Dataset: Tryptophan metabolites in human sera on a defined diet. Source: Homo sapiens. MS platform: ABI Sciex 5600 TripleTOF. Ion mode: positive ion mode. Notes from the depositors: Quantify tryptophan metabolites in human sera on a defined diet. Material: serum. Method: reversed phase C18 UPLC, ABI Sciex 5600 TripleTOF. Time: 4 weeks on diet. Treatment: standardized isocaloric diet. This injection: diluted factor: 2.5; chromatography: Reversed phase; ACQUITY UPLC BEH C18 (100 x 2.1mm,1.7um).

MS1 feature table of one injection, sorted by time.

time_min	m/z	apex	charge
4.18	234.115	7.8e1	-
4.18	141.081	7.5e1	-
4.18	129.982	6.2e1	-
4.18	56.015	3.8e1	-
4.22	71.934	2.3e2	-
4.22	73.949	1.8e2	-
4.26	133.941	4.2e1	-
4.30	153.105	2.7e2	-
4.30	148.111	6.7e1	-
4.30	230.126	6.6e1	-
4.30	197.097	6.3e1	-
4.30	172.996	6.0e1	-
4.30	170.112	6.0e1	-
4.33	196.114	5.1e2	-
4.33	128.118	2.9e2	-
4.33	138.104	2.0e2	-
4.33	258.125	1.7e2	-
4.33	111.089	1.6e2	-
4.33	341.134	1.2e2	-
4.33	183.126	1.1e2	-
4.33	161.027	1.1e2	-
4.33	200.094	8.3e1	-
4.33	465.501	8.3e1	-
4.33	288.141	8.2e1	-
4.33	351.343	7.6e1	-
4.33	258.916	6.0e1	-
4.45	197.113	2.7e2	-
4.45	243.148	5.9e1	-
4.45	171.096	5.1e1	-
4.45	170.098	4.4e1	-
4.45	161.988	3.6e1	-
4.49	139.020	1.1e2	-
4.49	201.027	7.4e1	-
4.49	139.085	4.9e1	-
4.49	55.057	2.7e1	-
4.53	160.148	6.0e2	-
4.53	143.120	2.0e2	-
4.53	137.108	2.0e2	-
4.53	107.094	1.1e2	-
4.53	367.343	5.9e1	-
4.53	138.000	5.6e1	-
4.53	200.148	5.5e1	-
4.53	151.935	5.0e1	-
4.53	166.106	4.3e1	-
4.53	127.972	3.6e1	-
4.56	206.103	1.0e2	-
4.56	104.078	7.5e1	-
4.56	178.140	5.8e1	-
4.56	93.076	5.6e1	-
4.56	83.945	5.1e1	-
4.60	158.132	4.6e2	-
4.60	95.093	4.6e2	-
4.60	141.104	4.3e2	-
4.64	202.162	1.1e2	-
4.68	153.141	1.7e2	-
4.68	125.070	9.2e1	-
4.68	183.119	8.6e1	-
4.68	191.125	6.6e1	-
4.68	128.118	3.6e1	-
4.72	195.121	6.8e2	-
4.72	213.133	6.5e2	1
4.72	171.116	5.0e2	1
4.72	153.104	4.4e2	-
4.72	144.114	4.2e2	-
4.72	369.397	3.3e2	-
4.72	126.975	2.6e2	-
4.72	187.081	2.2e2	-
4.72	167.932	1.9e2	-
4.72	128.080	1.8e2	-
4.72	193.104	1.5e2	-
4.72	126.066	1.5e2	-
4.72	193.140	1.5e2	-
4.72	275.915	1.5e2	-
4.72	107.094	1.4e2	-
4.72	171.015	1.4e2	-
4.72	125.117	1.3e2	-
4.72	155.086	1.2e2	-
4.72	341.131	1.2e2	-
4.72	289.157	1.1e2	-
4.72	139.123	1.0e2	-
4.72	116.080	9.9e1	-
4.72	224.150	9.5e1	-
4.72	97.036	9.1e1	-
4.72	129.102	8.8e1	-
4.72	125.973	8.7e1	-
4.72	215.992	8.3e1	-
4.72	242.162	6.6e1	-
4.72	120.088	6.2e1	-
4.72	160.110	5.8e1	-
4.72	122.071	5.5e1	-
4.72	144.992	5.1e1	-
4.72	199.190	5.0e1	-
4.72	108.970	4.4e1	-
4.76	227.153	2.5e2	-
4.76	120.054	2.2e2	-
4.76	115.084	1.5e2	-
4.76	234.108	1.3e2	-
4.76	158.096	6.2e1	-
4.76	181.086	5.5e1	-
4.76	135.092	5.3e1	-
4.76	167.052	4.2e1	-
4.76	81.022	3.6e1	-
4.76	102.962	3.0e1	-
4.79	258.130	5.7e2	-
4.79	288.062	5.3e2	-
4.79	234.006	2.9e2	-
4.79	175.135	2.1e2	-
4.79	85.034	2.0e2	-
4.79	97.962	9.6e1	-
4.79	226.132	9.0e1	-
4.79	170.102	9.0e1	-
4.79	154.981	8.8e1	-
4.79	125.997	8.4e1	-
4.79	152.084	6.9e1	-
4.83	121.075	5.3e1	-
4.83	95.057	5.1e1	-
4.83	68.998	4.9e1	-
4.87	223.176	4.5e2	-
4.87	203.072	3.2e2	-
4.87	127.050	2.2e2	-
4.87	371.357	2.1e2	-
4.87	181.103	1.7e2	-
4.87	222.133	1.4e2	-
4.87	133.040	1.4e2	-
4.87	165.106	1.4e2	-
4.87	153.069	1.4e2	-
4.87	101.948	1.0e2	-
4.87	86.103	1.0e2	-
4.87	151.123	1.0e2	-
4.87	293.884	9.5e1	-
4.87	113.046	8.8e1	-
4.87	157.099	8.7e1	-
4.87	138.067	8.1e1	-
4.87	179.092	7.4e1	-
4.87	118.948	6.8e1	-
4.87	131.129	6.3e1	-
4.87	99.956	5.5e1	-
4.91	91.061	2.6e2	-
4.91	225.279	2.4e2	-
4.91	271.292	6.8e1	-
4.91	127.085	6.4e1	-
4.91	120.092	5.8e1	-
4.91	201.973	5.5e1	-
4.91	282.311	5.2e1	-
4.95	279.127	6.5e2	-
4.95	267.151	6.0e2	-
4.95	129.079	5.7e2	-
4.95	241.278	3.0e2	-
4.95	313.175	2.7e2	-
4.95	84.050	2.1e2	-
4.95	369.392	1.7e2	-
4.95	155.097	1.3e2	-
4.95	239.184	1.3e2	-
4.95	305.190	1.1e2	-
4.95	372.141	9.7e1	-
4.95	327.115	9.6e1	-
4.95	170.133	9.2e1	-
4.95	257.170	9.1e1	-
4.95	171.095	7.8e1	-
4.95	131.962	6.9e1	-
4.95	243.911	5.2e1	-
4.95	202.972	4.8e1	-
4.99	169.102	6.0e2	-
4.99	123.091	3.8e2	-
4.99	151.089	3.5e2	-
5.02	194.135	2.9e2	-
5.02	140.105	2.5e2	-
5.02	56.968	2.1e2	-
5.02	137.074	2.1e2	-
5.02	187.076	1.8e2	-
5.02	128.981	1.8e2	-
5.02	115.949	1.1e2	-
5.02	125.108	9.9e1	-
5.02	113.070	7.5e1	-
5.02	81.942	4.8e1	-
5.06	383.336	1.0e2	-
5.06	275.918	1.0e2	-
5.06	148.052	9.9e1	-
5.06	179.124	9.1e1	-
5.06	172.009	8.6e1	-
5.06	132.973	7.0e1	-
5.10	101.067	2.6e2	-
5.10	83.055	1.4e2	-
5.10	284.217	1.2e2	-
5.10	55.057	3.6e1	-
5.14	279.123	1.7e2	-
5.14	327.113	1.1e2	-
5.14	171.165	5.2e1	-
5.18	215.146	4.0e2	-
5.18	258.915	6.0e1	-
5.25	225.136	2.7e2	-
5.25	111.053	2.2e2	-
5.25	121.038	2.1e2	-
5.25	183.120	1.4e2	-
5.25	234.115	1.4e2	-
5.25	187.079	1.2e2	-
5.25	249.097	7.4e1	-
5.25	162.012	5.1e1	-
5.29	165.105	1.7e2	-
5.29	112.085	1.2e2	-
